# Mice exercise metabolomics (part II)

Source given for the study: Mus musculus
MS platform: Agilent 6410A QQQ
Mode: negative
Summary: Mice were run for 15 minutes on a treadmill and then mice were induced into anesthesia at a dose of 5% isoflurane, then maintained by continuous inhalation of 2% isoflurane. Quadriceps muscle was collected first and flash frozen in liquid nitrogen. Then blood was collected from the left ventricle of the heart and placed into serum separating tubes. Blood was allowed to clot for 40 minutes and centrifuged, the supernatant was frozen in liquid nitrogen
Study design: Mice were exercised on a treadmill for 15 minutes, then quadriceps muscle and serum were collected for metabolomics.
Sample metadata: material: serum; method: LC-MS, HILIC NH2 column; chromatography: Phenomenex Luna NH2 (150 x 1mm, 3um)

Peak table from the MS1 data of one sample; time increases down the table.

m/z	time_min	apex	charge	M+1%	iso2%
230.986	2.92	1.8e3	-	-	-
263.055	2.92	1.5e3	-	-	-
594.963	2.92	1.3e3	-	-	-
288.062	2.92	1.2e3	-	-	-
344.980	2.92	9.2e2	-	-	-
244.985	2.92	8.2e2	-	-	-
731.523	2.92	7.1e2	-	-	-
473.281	2.93	1.0e3	-	-	-
288.909	2.93	7.7e2	-	-	-
480.969	2.93	7.4e2	-	-	-
312.909	2.95	1.2e3	-	-	-
335.228	2.97	1.6e3	1	27	-
544.965	2.97	1.1e3	-	-	-
332.915	2.97	7.3e2	-	-	-
335.225	2.98	1.7e3	-	-	-
225.082	3.00	8.6e2	-	-	-
321.212	3.02	1.9e3	-	-	-
274.052	3.02	1.0e3	-	-	-
321.210	3.03	1.8e3	-	-	-
494.970	3.03	1.5e3	-	-	-
307.195	3.05	1.8e3	-	-	-
241.217	3.05	9.8e2	-	-	-
337.210	3.05	9.2e2	-	-	-
194.991	3.05	7.3e2	-	-	-
365.035	3.05	7.2e2	-	-	-
325.018	3.07	7.1e2	-	-	-
194.907	3.08	7.8e2	-	-	-
232.925	3.10	1.7e3	-	-	-
411.385	3.10	8.8e2	-	-	-
180.990	3.13	1.4e3	-	-	-
345.089	3.13	8.4e2	-	-	-
210.015	3.15	8.6e2	-	-	-
120.042	3.15	7.4e2	-	-	-
309.176	3.17	8.1e2	-	-	-
395.387	3.18	1.4e3	1	28	-
279.165	3.18	1.0e3	-	-	-
271.085	3.18	9.4e2	-	-	-
381.372	3.20	1.4e3	-	-	-
250.145	3.20	1.1e3	-	-	-
349.206	3.20	8.0e2	-	-	-
251.075	3.20	7.1e2	-	-	-
383.353	3.22	1.8e3	-	-	-
381.375	3.22	1.4e3	-	-	-
394.975	3.22	1.2e3	-	-	-
177.041	3.23	1.0e3	-	-	-
136.893	3.23	8.3e2	-	-	-
425.364	3.25	9.6e2	-	-	-
353.342	3.27	1.2e3	1	38	-
475.221	3.27	9.0e2	-	-	-
286.102	3.27	8.4e2	-	-	-
225.077	3.28	7.3e2	-	-	-
143.035	3.32	1.0e3	-	-	-
411.349	3.32	7.6e2	-	-	-
194.987	3.33	7.8e2	-	-	-
437.108	3.33	7.1e2	-	-	-
349.018	3.37	2.8e3	-	-	-
444.145	3.37	1.2e3	-	-	-
417.073	3.37	1.0e3	-	-	-
341.270	3.37	7.5e2	-	-	-
325.311	3.38	8.4e2	-	-	-
211.068	3.40	1.2e3	-	-	-
397.332	3.40	1.1e3	-	-	-
494.966	3.43	9.0e2	-	-	-
160.844	3.45	7.8e2	-	-	-
185.153	3.50	7.3e2	-	-	-
193.055	3.53	2.3e3	-	-	-
315.045	3.53	1.2e3	-	-	-
417.068	3.53	1.2e3	-	-	-
143.036	3.55	1.1e3	-	-	-
135.049	3.58	2.0e3	-	-	-
136.892	3.58	1.2e3	-	-	-
297.279	3.60	1.9e3	-	-	-
137.034	3.60	9.5e2	-	-	-
319.240	3.62	1.2e3	-	-	-
217.049	3.62	9.6e2	-	-	-
280.981	3.65	1.0e3	-	-	-
345.091	3.65	7.4e2	-	-	-
661.200	3.65	7.1e2	-	-	-
365.265	3.68	9.6e2	-	-	-
315.046	3.72	1.2e3	-	-	-
967.998	3.73	8.6e2	-	-	-
137.037	3.73	8.1e2	-	-	-
281.248	3.75	1.2e3	-	-	-
162.839	3.75	9.6e2	-	-	-
530.105	3.77	8.2e2	-	-	-
143.035	3.80	1.3e3	-	-	-
235.064	3.80	1.0e3	-	-	-
280.984	3.82	1.7e3	-	-	-
171.139	3.83	2.4e3	-	-	-
179.056	3.83	1.6e3	-	-	-
71.015	3.83	1.1e3	-	-	-
345.088	3.83	8.1e2	-	-	-
131.034	3.85	1.4e3	-	-	-
271.084	3.85	1.1e3	-	-	-
225.080	3.85	8.6e2	-	-	-
251.096	3.87	2.1e3	-	-	-
330.979	3.87	1.2e3	-	-	-
135.971	3.87	8.5e2	-	-	-
141.018	3.88	2.0e3	-	-	-
113.025	3.88	1.3e3	-	-	-
